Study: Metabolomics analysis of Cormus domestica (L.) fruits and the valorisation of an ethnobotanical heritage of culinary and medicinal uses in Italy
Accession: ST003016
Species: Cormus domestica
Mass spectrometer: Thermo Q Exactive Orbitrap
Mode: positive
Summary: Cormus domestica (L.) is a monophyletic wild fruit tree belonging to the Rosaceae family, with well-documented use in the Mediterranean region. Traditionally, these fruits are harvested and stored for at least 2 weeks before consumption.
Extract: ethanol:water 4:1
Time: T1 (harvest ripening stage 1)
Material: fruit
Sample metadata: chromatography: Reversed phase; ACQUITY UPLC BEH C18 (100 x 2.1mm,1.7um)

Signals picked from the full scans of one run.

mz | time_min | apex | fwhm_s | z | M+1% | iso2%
752.5146 | 9.98 | 4.6e7 | 3 | 1 | 40 | 11
390.2296 | 9.98 | 4.2e7 | 3 | 2 | 39 | -
801.4961 | 9.98 | 3.8e7 | 3 | 1 | 48 | 12
431.7781 | 9.99 | 4.0e7 | 3 | 2 | 42 | -
409.7650 | 9.99 | 3.6e7 | 3 | 2 | 43 | -
796.5407 | 9.99 | 2.7e7 | 2 | 1 | 46 | 13
845.5220 | 9.99 | 1.8e7 | 3 | 1 | 45 | 15
840.5666 | 9.99 | 1.5e7 | 2 | 1 | 44 | 12
387.7518 | 9.99 | 1.3e7 | 3 | 2 | 48 | -
434.2558 | 9.99 | 5.9e7 | 3 | 2 | 49 | -
412.2427 | 9.99 | 5.7e7 | 3 | 2 | 43 | -
456.2688 | 9.99 | 4.7e7 | 3 | 2 | 48 | -
453.7911 | 9.99 | 3.2e7 | 3 | 2 | 52 | -
475.8042 | 9.99 | 2.1e7 | 3 | 2 | 57 | -
497.8173 | 9.99 | 1.3e7 | 2 | 2 | 55 | -
478.2819 | 10.00 | 3.0e7 | 2 | 2 | 51 | -
500.2949 | 10.00 | 1.7e7 | 2 | 2 | 54 | -
360.3621 | 10.01 | 1.7e7 | 3 | 1 | 27 | 3
116.9857 | 10.02 | 5.5e7 | 18 | - | - | -
495.3438 | 10.03 | 1.3e7 | 3 | 1 | 33 | 6
116.9857 | 10.07 | 5.6e7 | 2 | - | - | -
116.9857 | 10.09 | 5.7e7 | 7 | - | - | -
333.2761 | 10.11 | 2.0e7 | 2 | 1 | 21 | 2
495.3441 | 10.16 | 2.8e7 | 3 | 1 | 33 | 6
228.2320 | 10.21 | 1.6e8 | 2 | 1 | 15 | 1
250.2139 | 10.21 | 1.3e8 | 2 | 1 | 15 | 1
495.3441 | 10.23 | 4.4e7 | 3 | 1 | 32 | 6
473.3620 | 10.23 | 1.1e7 | 3 | 1 | 39 | 6
300.2297 | 10.24 | 1.1e8 | 4 | 1 | 19 | 2
116.9857 | 10.24 | 5.5e7 | 5 | - | - | -
278.2478 | 10.24 | 5.0e7 | 4 | 1 | 19 | 2
365.2658 | 10.27 | 1.0e7 | 3 | 1 | 22 | -
477.3333 | 10.28 | 1.0e7 | 2 | 1 | 31 | 6
116.9857 | 10.30 | 5.9e7 | 6 | - | - | -
429.3181 | 10.30 | 1.2e7 | 4 | 1 | 26 | 4
385.2919 | 10.30 | 1.1e7 | 4 | 1 | 19 | -
388.3933 | 10.30 | 2.3e7 | 3 | 1 | 32 | 4
276.2296 | 10.32 | 5.4e8 | 2 | 1 | 17 | 1
254.2476 | 10.32 | 4.9e8 | 2 | 1 | 17 | 1
338.1999 | 10.32 | 1.6e7 | 2 | 1 | 19 | -
529.4699 | 10.32 | 1.5e7 | 2 | 1 | 36 | 5
104.1068 | 10.33 | 5.0e7 | 1 | - | - | -
104.1069 | 10.34 | 6.8e7 | 1 | 1 | 6 | -
520.3395 | 10.34 | 6.4e7 | 2 | 1 | 29 | 5
542.3212 | 10.34 | 4.3e7 | 2 | 1 | 28 | 5
279.6467 | 10.34 | 1.7e7 | 2 | 2 | 31 | -
478.2923 | 10.35 | 1.9e7 | 2 | 1 | 27 | 5
242.2477 | 10.36 | 4.1e7 | 3 | 1 | 16 | 1
333.2396 | 10.36 | 1.3e7 | 7 | 1 | 20 | -
264.2297 | 10.37 | 3.5e7 | 3 | 1 | 16 | 1
425.2871 | 10.38 | 4.2e7 | 2 | 1 | 23 | 3
116.9857 | 10.39 | 5.7e7 | 3 | - | - | -
297.2398 | 10.41 | 1.8e7 | 2 | 1 | 18 | -
335.2553 | 10.41 | 1.3e7 | 3 | 1 | 19 | 2
341.2659 | 10.42 | 1.1e7 | 2 | 1 | 19 | -
116.9857 | 10.43 | 6.1e7 | 8 | - | - | -
465.2817 | 10.43 | 1.2e7 | 4 | 1 | 26 | -
90.9765 | 10.43 | 1.1e7 | 29 | - | - | -
264.2296 | 10.44 | 1.8e7 | 2 | 1 | 17 | -
242.2475 | 10.44 | 1.8e7 | 2 | 1 | 17 | -
337.2345 | 10.46 | 1.6e7 | 2 | 1 | 18 | -
302.2451 | 10.47 | 9.0e8 | 2 | 1 | 19 | 2
280.2633 | 10.47 | 5.8e8 | 2 | 1 | 19 | 2
263.2367 | 10.47 | 2.9e7 | 2 | 1 | 20 | 2
364.2154 | 10.47 | 2.3e7 | 2 | 1 | 20 | 2
325.3208 | 10.47 | 1.6e7 | 2 | 1 | 21 | 3
559.5191 | 10.47 | 1.4e7 | 2 | 1 | 43 | 8
370.2323 | 10.47 | 1.1e7 | 2 | 1 | 24 | -
581.5010 | 10.47 | 1.1e7 | 2 | 1 | 42 | 9
104.1068 | 10.50 | 5.8e7 | 1 | - | - | -
355.2815 | 10.50 | 1.9e7 | 4 | 1 | 20 | 3
399.3075 | 10.51 | 2.4e7 | 4 | 1 | 21 | 3
443.3336 | 10.51 | 2.0e7 | 5 | 1 | 28 | 3
487.3598 | 10.51 | 1.2e7 | 5 | 1 | 25 | 4
496.3393 | 10.52 | 5.8e7 | 2 | 1 | 26 | 4
518.3211 | 10.52 | 4.4e7 | 2 | 1 | 26 | 5
267.6466 | 10.52 | 1.3e7 | 2 | 2 | 25 | -
377.2657 | 10.53 | 2.5e7 | 2 | 1 | 22 | 3
476.2741 | 10.53 | 1.4e7 | 2 | 1 | 23 | 4
454.2922 | 10.53 | 2.5e7 | 2 | 1 | 24 | 3
290.2453 | 10.54 | 9.5e7 | 2 | 1 | 18 | 2
268.2634 | 10.54 | 7.8e7 | 2 | 1 | 18 | 2
116.9857 | 10.57 | 6.1e7 | 3 | - | - | -
84.9595 | 10.57 | 1.2e7 | 98 | - | - | -
375.3228 | 10.57 | 1.2e7 | 2 | 1 | 22 | -
377.2659 | 10.59 | 4.9e7 | 2 | 1 | 23 | 3
104.1068 | 10.59 | 2.4e7 | 2 | 1 | 6 | -
256.2631 | 10.59 | 1.6e7 | 2 | 1 | 16 | -
278.2451 | 10.59 | 1.4e7 | 2 | 1 | 17 | -
278.2452 | 10.65 | 3.3e8 | 2 | 1 | 17 | 1
256.2632 | 10.65 | 2.6e8 | 2 | 1 | 17 | 1
533.5009 | 10.65 | 1.7e7 | 2 | 1 | 34 | 5
511.5190 | 10.65 | 1.1e7 | 2 | 1 | 38 | 7
335.2552 | 10.66 | 1.4e7 | 2 | 1 | 18 | -
439.3565 | 10.67 | 2.7e7 | 4 | 1 | 31 | 5
479.3490 | 10.67 | 2.6e7 | 2 | 1 | 32 | 5
457.3668 | 10.67 | 1.0e7 | 3 | 1 | 36 | 5
116.9857 | 10.70 | 6.2e7 | 3 | 1 | 2 | -
353.2659 | 10.70 | 4.0e7 | 2 | 1 | 19 | 2
90.9765 | 10.70 | 1.4e7 | 15 | - | - | -
369.2969 | 10.70 | 1.2e7 | 3 | 1 | 22 | -
413.3231 | 10.70 | 1.1e7 | 5 | 1 | 23 | -
457.3493 | 10.70 | 1.0e7 | 5 | 1 | 27 | -
327.3363 | 10.72 | 2.8e7 | 3 | 1 | 21 | -
585.5321 | 10.72 | 1.3e8 | 2 | 1 | 41 | 9
366.2310 | 10.72 | 3.8e7 | 3 | 1 | 19 | 3
372.2479 | 10.72 | 2.8e7 | 2 | 1 | 24 | 2
320.2344 | 10.72 | 1.1e7 | 3 | 1 | 24 | 8
304.2607 | 10.73 | 2.5e9 | 2 | 1 | 19 | 2
282.2789 | 10.73 | 2.3e9 | 2 | 1 | 19 | 2
563.5503 | 10.73 | 2.1e8 | 2 | 1 | 41 | 8
265.2522 | 10.73 | 1.9e7 | 2 | 1 | 21 | -
379.2815 | 10.76 | 5.5e7 | 2 | 1 | 23 | 3
353.2660 | 10.76 | 8.9e7 | 2 | 1 | 20 | 2
270.2789 | 10.77 | 3.7e7 | 2 | 1 | 17 | 1
292.2608 | 10.77 | 3.5e7 | 2 | 1 | 18 | 1
87.0803 | 10.77 | 3.6e7 | 19 | - | - | -
325.2110 | 10.80 | 1.4e7 | 2 | 1 | 20 | -
116.9857 | 10.81 | 5.6e7 | 2 | - | - | -
90.9765 | 10.81 | 1.4e7 | 7 | - | - | -
87.0803 | 10.81 | 3.4e7 | 4 | - | - | -
379.2817 | 10.82 | 9.6e7 | 2 | 1 | 23 | 3
330.2763 | 10.82 | 1.6e7 | 2 | 1 | 21 | 3
104.1068 | 10.86 | 1.3e7 | 2 | 1 | 6 | -
116.9857 | 10.88 | 6.4e7 | 4 | - | - | -
87.0803 | 10.89 | 3.8e7 | 4 | - | - | -
318.2764 | 10.89 | 1.7e7 | 2 | 1 | 20 | -
116.9857 | 10.92 | 6.5e7 | 2 | - | - | -
116.9857 | 10.94 | 6.6e7 | 3 | - | - | -
87.0803 | 10.94 | 3.8e7 | 3 | - | - | -
647.5689 | 10.96 | 1.2e7 | 2 | 1 | 45 | 10
494.5652 | 10.97 | 1.8e7 | 2 | 1 | 41 | 6
306.2765 | 11.00 | 2.7e7 | 2 | 1 | 20 | 2
284.2945 | 11.00 | 1.8e7 | 2 | 1 | 18 | -
74.0963 | 11.00 | 1.5e7 | 60 | - | - | -
90.9765 | 11.01 | 1.9e7 | 13 | - | - | -
429.2394 | 11.03 | 1.2e7 | 2 | 1 | 26 | 6
413.2659 | 11.03 | 4.9e8 | 2 | 1 | 26 | 4
391.2842 | 11.03 | 1.8e8 | 2 | 1 | 27 | -
803.5422 | 11.03 | 5.8e7 | 2 | 1 | 54 | 17
450.3571 | 11.03 | 3.5e7 | 2 | 1 | 30 | 5
436.3415 | 11.03 | 3.1e7 | 2 | 1 | 29 | 5
149.0230 | 11.03 | 2.6e7 | 2 | 1 | 8 | -
332.2919 | 11.03 | 1.6e7 | 2 | 1 | 22 | -
310.3100 | 11.03 | 1.5e7 | 2 | 1 | 23 | -
481.2529 | 11.03 | 1.0e7 | 2 | 1 | 28 | 6
783.5736 | 11.04 | 5.0e7 | 2 | 1 | 53 | 15
371.3155 | 11.05 | 1.4e8 | 2 | 1 | 23 | 3
388.3417 | 11.05 | 2.1e7 | 2 | 1 | 25 | 3
393.2972 | 11.05 | 4.4e8 | 2 | 1 | 23 | 3
763.6050 | 11.05 | 3.6e7 | 2 | 1 | 49 | 14
416.3728 | 11.05 | 2.0e7 | 2 | 1 | 29 | 5
87.0803 | 11.06 | 4.5e7 | 8 | - | - | -
381.2971 | 11.08 | 1.5e7 | 2 | 1 | 23 | -
522.5967 | 11.09 | 4.7e7 | 2 | 1 | 40 | 7
116.9857 | 11.09 | 6.8e7 | 7 | - | - | -
471.2712 | 11.11 | 2.7e7 | 2 | 1 | 30 | 6
116.9857 | 11.13 | 6.9e7 | 2 | - | - | -
87.0803 | 11.19 | 4.6e7 | 2 | - | - | -
550.6279 | 11.20 | 3.2e7 | 2 | 1 | 40 | 9
116.9857 | 11.23 | 7.1e7 | 6 | - | - | -
149.0119 | 11.23 | 9.0e7 | 31 | - | - | -
90.9765 | 11.23 | 2.2e7 | 14 | - | - | -
87.0803 | 11.24 | 4.6e7 | 3 | - | - | -
87.0803 | 11.25 | 5.1e7 | 4 | - | - | -
441.2970 | 11.29 | 3.4e7 | 7 | 1 | 28 | 5
116.9857 | 11.30 | 7.5e7 | 5 | - | - | -
360.3236 | 11.31 | 1.4e8 | 2 | 1 | 23 | 3
338.3416 | 11.31 | 6.2e7 | 2 | 1 | 24 | 2
116.9857 | 11.34 | 8.1e7 | 2 | - | - | -
149.0119 | 11.35 | 9.5e7 | 6 | - | - | -
116.9857 | 11.38 | 7.8e7 | 2 | - | - | -
87.0803 | 11.38 | 5.3e7 | 3 | - | - | -
116.9857 | 11.41 | 7.8e7 | 3 | - | - | -
87.0803 | 11.43 | 5.0e7 | 4 | - | - | -
149.0119 | 11.44 | 1.0e8 | 13 | - | - | -
116.9857 | 11.44 | 7.8e7 | 2 | - | - | -
449.3598 | 11.50 | 5.7e7 | 2 | 1 | 28 | 5
407.3491 | 11.51 | 2.5e7 | 3 | 1 | 26 | 4
87.0803 | 11.54 | 5.1e7 | 6 | - | - | -
433.3647 | 11.54 | 3.0e7 | 2 | 1 | 28 | 5
116.9857 | 11.57 | 7.9e7 | 2 | - | - | -
449.3596 | 11.57 | 3.1e7 | 2 | 1 | 27 | 5
469.3650 | 11.59 | 8.9e7 | 2 | 1 | 32 | 5
429.3722 | 11.59 | 2.5e7 | 2 | 1 | 32 | 4
87.0803 | 11.61 | 5.4e7 | 4 | - | - | -
116.9857 | 11.62 | 7.8e7 | 3 | - | - | -
133.0344 | 11.68 | 4.7e7 | 54 | - | - | -
149.0119 | 11.69 | 1.0e8 | 2 | - | - | -
90.9765 | 11.72 | 2.7e7 | 23 | - | - | -
149.0119 | 11.72 | 1.0e8 | 4 | - | - | -
116.9857 | 11.76 | 8.4e7 | 5 | - | - | -
87.0803 | 11.77 | 5.1e7 | 4 | - | - | -
599.4275 | 11.79 | 4.3e7 | 3 | 1 | 38 | 8
963.5999 | 11.83 | 1.3e7 | 2 | 1 | 56 | 21
149.0119 | 11.83 | 1.0e8 | 4 | - | - | -
133.0344 | 11.83 | 5.1e7 | 8 | - | - | -
87.0803 | 11.86 | 5.2e7 | 4 | - | - | -
116.9857 | 11.88 | 8.6e7 | 4 | - | - | -
149.0119 | 11.88 | 1.1e8 | 4 | - | - | -
116.9857 | 11.92 | 8.9e7 | 1 | - | - | -
149.0119 | 11.94 | 1.0e8 | 2 | - | - | -
87.0803 | 11.94 | 5.7e7 | 4 | - | - | -
149.0119 | 11.96 | 1.0e8 | 2 | - | - | -
782.5686 | 11.97 | 2.1e7 | 2 | 1 | 46 | 12
804.5504 | 11.97 | 2.0e7 | 2 | 1 | 47 | 12
740.5216 | 11.98 | 1.2e7 | 3 | 1 | 50 | 13
149.0119 | 11.99 | 1.0e8 | 2 | - | - | -
149.0119 | 12.01 | 1.0e8 | 2 | - | - | -
939.6002 | 12.02 | 1.4e7 | 3 | 1 | 52 | 16
569.3814 | 12.03 | 1.4e8 | 3 | 1 | 36 | 8
547.3990 | 12.03 | 6.3e7 | 2 | 1 | 37 | 7
606.4720 | 12.03 | 1.1e7 | 2 | 1 | 38 | 9
801.5477 | 12.04 | 1.0e7 | 2 | 1 | 49 | 13
497.3959 | 12.06 | 1.9e7 | 3 | 1 | 34 | 6
663.4528 | 12.06 | 1.6e7 | 3 | 1 | 45 | 11
722.5264 | 12.06 | 1.4e7 | 3 | 1 | 48 | 12
685.4349 | 12.06 | 3.3e7 | 2 | 1 | 48 | 13
87.0803 | 12.08 | 5.2e7 | 4 | - | - | -
149.0119 | 12.09 | 1.1e8 | 11 | - | - | -
90.9765 | 12.11 | 3.0e7 | 13 | - | - | -
116.9857 | 12.11 | 8.9e7 | 3 | - | - | -
87.0803 | 12.12 | 5.7e7 | 4 | - | - | -
463.4478 | 12.13 | 1.5e7 | 3 | 1 | 31 | 6
780.5505 | 12.19 | 2.7e7 | 2 | 1 | 42 | 11
758.5687 | 12.19 | 2.4e7 | 2 | 1 | 45 | 12
716.5218 | 12.20 | 1.4e7 | 3 | 1 | 45 | 10
738.5036 | 12.20 | 1.1e7 | 3 | 1 | 41 | 11
133.0344 | 12.25 | 6.3e7 | 25 | - | - | -
116.9857 | 12.26 | 8.9e7 | 7 | - | - | -
87.0803 | 12.26 | 5.3e7 | 4 | - | - | -
116.9857 | 12.32 | 9.1e7 | 4 | - | - | -
133.0344 | 12.32 | 6.6e7 | 4 | - | - | -
90.9765 | 12.32 | 3.2e7 | 13 | - | - | -
149.0119 | 12.34 | 1.2e8 | 10 | - | - | -
116.9857 | 12.34 | 9.5e7 | 3 | - | - | -
133.0344 | 12.34 | 6.9e7 | 3 | - | - | -
90.9765 | 12.36 | 3.0e7 | 2 | - | - | -
87.0803 | 12.37 | 5.5e7 | 9 | - | - | -
133.0344 | 12.41 | 6.8e7 | 5 | - | - | -
149.0119 | 12.41 | 1.2e8 | 4 | - | - | -
639.4952 | 12.42 | 5.2e7 | 3 | 1 | 44 | 9
87.0804 | 12.42 | 4.6e7 | 2 | - | - | -
116.9857 | 12.45 | 9.2e7 | 1 | - | - | -
149.0119 | 12.46 | 1.2e8 | 4 | - | - | -
87.0803 | 12.50 | 5.4e7 | 4 | - | - | -
87.0803 | 12.54 | 5.0e7 | 7 | - | - | -
301.1407 | 12.54 | 1.2e7 | 129 | - | - | -
116.9857 | 12.55 | 9.5e7 | 9 | - | - | -
149.0119 | 12.57 | 1.2e8 | 6 | - | - | -
133.0343 | 12.60 | 7.1e7 | 9 | - | - | -
116.9857 | 12.61 | 9.8e7 | 2 | - | - | -
133.0343 | 12.64 | 7.3e7 | 3 | - | - | -
90.9765 | 12.64 | 3.3e7 | 12 | - | - | -
149.0119 | 12.64 | 1.2e8 | 3 | - | - | -
149.0119 | 12.66 | 1.2e8 | 2 | - | - | -
116.9857 | 12.67 | 1.0e8 | 8 | - | - | -
87.0803 | 12.67 | 5.2e7 | 5 | - | - | -
74.0963 | 12.67 | 2.3e7 | 124 | - | - | -
226.9511 | 12.68 | 2.6e7 | 115 | - | - | -
88.1119 | 12.68 | 1.3e7 | 139 | - | - | -
553.4584 | 12.68 | 5.0e7 | 3 | 1 | 38 | 7
102.1276 | 12.68 | 1.8e7 | 140 | - | - | -
158.9638 | 12.69 | 1.3e7 | 117 | - | - | -
90.9765 | 12.69 | 3.3e7 | 5 | - | - | -
615.4955 | 12.72 | 8.1e7 | 3 | 1 | 40 | 9
87.0804 | 12.72 | 5.1e7 | 1 | - | - | -
149.0119 | 12.75 | 1.1e8 | 2 | - | - | -
87.0803 | 12.76 | 6.0e7 | 3 | - | - | -
641.5106 | 12.76 | 2.7e7 | 3 | 1 | 43 | 10
87.0803 | 12.80 | 5.6e7 | 3 | - | - | -
116.9857 | 12.81 | 9.9e7 | 3 | - | - | -
90.9765 | 12.83 | 3.1e7 | 6 | - | - | -
116.9857 | 12.84 | 9.9e7 | 2 | - | - | -
133.0344 | 12.86 | 8.0e7 | 14 | - | - | -
116.9857 | 12.88 | 1.1e8 | 2 | - | - | -
149.0119 | 12.89 | 1.2e8 | 4 | - | - | -
90.9765 | 12.92 | 3.1e7 | 5 | - | - | -
149.0119 | 12.93 | 1.3e8 | 3 | - | - | -
116.9857 | 12.93 | 1.2e8 | 3 | - | - | -
133.0344 | 12.93 | 8.7e7 | 4 | - | - | -
199.1301 | 12.96 | 1.1e7 | 67 | - | - | -
133.0344 | 13.00 | 9.3e7 | 11 | - | - | -
165.0605 | 13.00 | 1.7e7 | 95 | 1 | 12 | -
172.9785 | 13.02 | 1.1e8 | 3 | - | - | -
134.0351 | 13.02 | 1.2e7 | 82 | 1 | 10 | -
84.9595 | 13.02 | 4.2e7 | 6 | - | - | -
101.0082 | 13.02 | 1.1e7 | 68 | - | - | -
116.9857 | 13.03 | 2.5e8 | 5 | - | - | -
87.0804 | 13.04 | 5.8e7 | 2 | - | - | -
125.9860 | 13.04 | 1.4e7 | 5 | - | - | -
149.0119 | 13.05 | 3.2e8 | 6 | - | - | -
617.5107 | 13.06 | 1.9e7 | 3 | 1 | 43 | 11
135.0320 | 13.06 | 1.8e7 | 67 | - | - | -
103.0065 | 13.06 | 1.8e7 | 14 | - | - | -
149.0119 | 13.07 | 3.2e8 | 2 | 1 | 3 | -
134.9962 | 13.07 | 3.3e7 | 13 | 1 | 2 | -
181.0380 | 13.07 | 2.2e7 | 14 | - | - | -
158.0122 | 13.07 | 2.0e7 | 14 | 1 | 5 | -
167.0224 | 13.07 | 1.3e7 | 12 | - | - | -
177.0067 | 13.07 | 1.2e7 | 14 | 1 | 5 | -
302.9362 | 13.07 | 1.1e7 | 8 | 1 | 6 | -
116.9857 | 13.07 | 2.8e8 | 3 | 1 | 2 | 1
125.9860 | 13.07 | 1.5e7 | 4 | 1 | 4 | -
84.9595 | 13.08 | 5.0e7 | 4 | - | - | -
270.9099 | 13.08 | 2.0e7 | 8 | 1 | 5 | 54
172.9784 | 13.09 | 3.4e8 | 8 | 1 | 3 | 56
149.0119 | 13.09 | 2.9e8 | 8 | - | - | -
176.9741 | 13.09 | 1.3e8 | 11 | 1 | 2 | 3
181.9786 | 13.09 | 4.1e7 | 10 | 1 | 4 | 59
149.9525 | 13.09 | 2.5e7 | 10 | 1 | 4 | 57
120.9790 | 13.09 | 1.7e7 | 15 | 1 | 3 | -
185.9743 | 13.09 | 1.6e7 | 10 | - | - | -
142.9491 | 13.10 | 6.6e7 | 10 | 1 | 2 | 71
328.8995 | 13.10 | 1.7e7 | 6 | 1 | 17 | 81
326.9027 | 13.10 | 1.5e7 | 6 | 1 | 6 | -
140.9522 | 13.10 | 1.2e8 | 10 | - | - | -
591.4950 | 13.10 | 1.9e7 | 3 | 1 | 40 | 8
175.9848 | 13.11 | 2.1e7 | 14 | - | - | -
166.9846 | 13.12 | 2.0e7 | 14 | - | - | -
617.5107 | 13.15 | 3.7e7 | 4 | 1 | 41 | 9
118.9788 | 13.15 | 3.3e7 | 21 | - | - | -
151.0050 | 13.15 | 2.6e7 | 18 | - | - | -
173.9846 | 13.15 | 1.8e7 | 12 | - | - | -
141.9583 | 13.15 | 1.1e7 | 19 | 1 | 4 | -
164.9843 | 13.16 | 7.5e7 | 16 | 1 | 3 | 1
132.9580 | 13.16 | 3.0e7 | 20 | 1 | 3 | -
87.0804 | 13.17 | 5.7e7 | 1 | - | - | -
153.0699 | 13.17 | 1.6e7 | 7 | - | - | -
139.0543 | 13.18 | 1.1e7 | 12 | - | - | -
75.0439 | 13.18 | 1.5e7 | 75 | 1 | 5 | -
87.0803 | 13.19 | 7.3e7 | 4 | 1 | 6 | -
101.0960 | 13.19 | 3.1e7 | 131 | 1 | 7 | -
87.0804 | 13.23 | 4.5e7 | 2 | - | - | -
126.9813 | 13.24 | 7.1e7 | 2 | - | - | -
126.9812 | 13.27 | 8.8e7 | 2 | 1 | 2 | 45
137.9798 | 13.27 | 1.2e7 | 8 | - | - | -
134.9962 | 13.27 | 1.1e7 | 14 | - | - | -
173.9771 | 13.28 | 1.4e7 | 7 | - | - | -
144.9820 | 13.28 | 1.4e7 | 8 | - | - | -
171.9789 | 13.28 | 3.1e7 | 7 | - | - | -
135.9816 | 13.29 | 2.7e7 | 8 | 1 | 3 | -
139.9527 | 13.29 | 1.5e7 | 7 | - | - | -
173.9846 | 13.29 | 1.3e7 | 9 | - | - | -
163.9764 | 13.40 | 2.3e7 | 32 | 1 | 2 | 1
173.0286 | 13.48 | 2.1e7 | 24 | 1 | 4 | -
